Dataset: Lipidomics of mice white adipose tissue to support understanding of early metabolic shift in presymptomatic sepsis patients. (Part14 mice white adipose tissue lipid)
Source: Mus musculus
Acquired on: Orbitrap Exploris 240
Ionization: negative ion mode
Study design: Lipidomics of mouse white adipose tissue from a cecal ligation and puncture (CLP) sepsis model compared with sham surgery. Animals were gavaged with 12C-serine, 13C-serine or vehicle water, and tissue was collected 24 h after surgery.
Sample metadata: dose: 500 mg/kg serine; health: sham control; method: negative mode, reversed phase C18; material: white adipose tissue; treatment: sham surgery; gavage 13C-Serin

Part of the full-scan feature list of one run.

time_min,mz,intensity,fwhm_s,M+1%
1.26,518.004,1.2e6,4,42
1.26,497.946,1.2e6,4,34
1.26,283.031,5.3e5,3,-
1.26,205.840,4.3e5,13,-
1.26,221.842,3.8e5,16,-
1.26,501.940,2.6e5,4,33
1.27,563.033,8.7e5,5,40
1.27,571.929,5.1e5,3,-
1.28,207.837,3.8e5,16,-
1.29,210.950,6.5e5,18,-
1.29,219.845,5.5e5,16,-
1.29,215.868,3.0e5,15,-
1.29,473.282,2.9e5,3,34
1.29,341.049,2.8e5,16,15
1.34,581.999,2.5e5,5,34
1.34,489.092,2.2e5,3,-
1.35,579.063,1.9e6,4,-
1.35,499.072,1.7e6,3,38
1.35,980.108,1.1e6,3,81
1.35,597.988,1.1e6,4,40
1.35,904.110,1.1e6,3,88
1.35,591.955,1.0e6,4,32
1.35,526.091,5.0e5,3,-
1.35,540.330,4.1e5,5,34
1.35,465.093,3.7e5,3,-
1.35,551.069,3.5e5,3,44
1.35,549.988,2.9e5,4,48
1.35,376.042,2.7e5,3,-
1.35,610.966,2.4e5,3,-
1.35,507.062,2.2e5,4,-
1.35,600.984,2.2e5,3,-
1.35,571.972,2.1e5,5,37
1.36,828.112,4.5e5,5,65
1.36,653.083,2.9e5,4,44
1.36,544.997,2.5e5,5,32
1.37,515.956,6.6e5,5,31
1.37,534.968,2.9e5,5,36
1.38,575.923,8.7e5,3,-
1.39,902.131,1.3e6,2,80
1.39,962.098,1.3e6,3,89
1.39,483.041,2.4e5,7,-
1.40,298.047,1.0e6,6,-
1.40,299.044,8.1e5,5,-
1.40,621.092,7.1e5,7,-
1.40,226.007,6.2e5,3,-
1.40,227.005,4.7e5,3,-
1.40,620.091,3.5e5,7,-
1.40,623.028,2.7e5,7,-
1.41,600.009,1.3e6,8,-
1.41,627.067,7.1e5,6,52
1.41,647.991,6.8e5,8,51
1.41,674.026,5.8e5,6,54
1.41,1018.120,5.3e5,5,-
1.41,203.074,5.1e5,6,-
1.41,593.097,4.0e5,7,-
1.41,624.955,3.6e5,6,-
1.41,572.384,3.2e5,5,-
1.41,551.012,2.9e5,6,-
1.41,664.997,2.9e5,7,-
1.41,703.349,2.9e5,4,-
1.41,629.990,2.7e5,6,-
1.41,431.033,2.6e5,3,-
1.41,1443.268,2.6e5,3,-
1.41,641.377,2.5e5,4,-
1.42,203.087,1.4e6,5,-
1.42,507.121,1.2e6,4,-
1.42,581.062,1.2e6,5,-
1.42,497.092,1.1e6,5,40
1.42,594.014,1.0e6,7,-
1.42,487.112,9.3e5,5,44
1.42,656.020,9.0e5,6,55
1.42,975.154,8.5e5,5,-
1.42,419.051,7.9e5,4,-
1.42,590.042,7.8e5,5,47
1.42,508.122,7.2e5,3,41
1.42,491.090,6.3e5,3,-
1.42,604.043,5.5e5,7,-
1.42,561.041,5.0e5,5,41
1.42,645.073,4.8e5,6,56
1.42,1438.272,4.7e5,4,134
1.42,377.039,4.4e5,3,-
1.42,533.118,3.7e5,5,-
1.42,611.988,3.3e5,4,-
1.42,1011.134,2.7e5,6,-
1.42,1073.138,2.5e5,3,-
1.42,301.006,2.4e5,3,-
1.44,580.062,1.1e6,3,-
1.44,599.984,1.0e6,3,-
1.44,445.084,1.0e6,4,39
1.44,544.038,5.5e5,5,53
1.44,526.091,5.4e5,4,44
1.44,549.090,3.9e5,6,54
1.44,610.014,2.8e5,3,-
1.44,1021.157,2.7e5,4,74
1.44,622.092,2.6e5,6,-
1.44,201.071,2.5e5,6,-
1.44,357.013,2.3e5,5,-
1.45,974.154,6.9e5,5,-
1.45,407.156,2.2e5,7,-
1.46,589.978,2.3e6,8,38
1.46,645.992,1.1e6,8,60
1.46,493.069,6.4e5,3,49
1.46,601.009,5.7e5,8,31
1.46,619.016,4.3e5,8,-
1.46,605.044,3.3e5,6,-
1.46,594.098,2.3e5,5,-
1.46,1038.121,2.2e5,6,-
1.47,623.954,9.3e5,6,-
1.47,583.985,5.9e5,7,37
1.47,608.989,5.5e5,7,50
1.47,663.997,3.2e5,6,-
1.48,485.338,8.8e5,3,22
1.48,621.957,7.3e5,6,34
1.48,595.015,5.0e5,7,-
1.48,625.953,4.6e5,6,25
1.49,387.097,3.4e5,5,36
1.49,678.978,2.7e5,3,-
1.50,532.019,2.2e5,6,-
1.50,672.007,2.2e5,3,54
1.51,225.008,9.5e5,4,-
1.51,426.103,8.6e5,3,22
1.51,462.080,5.7e5,3,-
1.52,563.033,1.8e6,5,48
1.52,581.957,1.6e6,5,42
1.52,637.053,1.2e6,4,40
1.52,591.987,9.9e5,3,41
1.52,655.977,8.5e5,3,44
1.52,433.103,7.2e5,6,46
1.52,666.004,4.9e5,3,48
1.52,464.077,4.4e5,3,-
1.52,299.026,3.9e5,4,-
1.52,585.954,2.3e5,3,33
1.53,549.070,6.2e5,5,38
1.53,645.948,4.9e5,4,54
1.53,567.996,2.6e5,5,35
1.53,649.944,2.1e5,3,-
1.54,609.058,1.4e6,3,50
1.54,627.982,1.3e6,3,46
1.54,653.086,7.5e5,5,51
1.54,638.010,6.8e5,3,49
1.54,571.929,6.1e5,5,45
1.54,557.967,2.5e5,5,32
1.55,575.069,4.7e5,5,47
1.55,602.088,2.7e5,4,43
1.57,449.043,1.6e6,5,37
1.57,493.069,1.2e6,4,38
1.57,521.082,1.1e6,4,52
1.57,371.066,8.1e5,4,31
1.57,617.934,4.7e5,4,50
1.57,585.099,3.4e5,5,49
1.58,673.987,2.0e6,3,51
1.58,663.958,1.4e6,5,53
1.58,684.015,1.2e6,3,55
1.58,609.035,9.4e5,5,43
1.58,667.953,5.3e5,5,40
1.58,1054.126,4.1e5,4,77
1.65,700.021,7.2e5,5,57
1.65,681.096,5.9e5,5,63
1.65,219.175,2.8e5,5,18
1.66,710.049,3.5e5,4,56
1.68,655.976,1.0e6,7,52
1.68,666.005,4.4e5,7,56
1.68,478.134,3.7e5,3,18
1.69,567.088,2.2e6,4,45
1.69,691.953,1.5e6,4,51
1.69,701.982,1.1e6,4,53
1.69,521.082,7.2e5,4,49
1.69,695.948,5.2e5,4,44
1.69,683.921,5.1e5,4,46
1.69,681.924,3.9e5,5,51
1.69,712.010,3.7e5,3,48
1.71,547.092,8.1e5,4,39
1.71,431.123,6.8e5,4,38
1.71,566.017,6.0e5,4,41
1.71,555.988,5.4e5,4,41
1.72,637.053,9.7e5,7,52
1.72,645.947,5.7e5,7,49
1.72,649.943,2.2e5,6,37
1.73,533.041,8.1e5,3,34
1.73,551.965,4.0e5,5,40
1.73,541.936,3.1e5,3,40
1.73,561.994,2.4e5,4,29
1.76,341.049,2.7e5,29,-
1.78,606.038,1.6e6,9,47
1.78,594.014,2.4e5,7,46
1.80,205.840,3.7e5,27,-
1.80,487.125,2.2e5,4,26
1.81,502.027,2.0e6,5,34
1.81,481.969,1.6e6,5,29
1.81,445.079,7.1e5,4,29
1.81,541.980,4.2e5,5,39
1.81,516.079,4.0e5,4,46
1.81,506.050,3.9e5,5,29
1.81,440.027,3.3e5,4,42
1.81,552.009,3.1e5,5,40
1.81,485.963,3.0e5,4,-
1.81,471.941,2.5e5,4,29
1.81,493.242,2.3e5,30,-
1.82,655.060,7.4e5,5,45
1.82,210.950,7.1e5,30,-
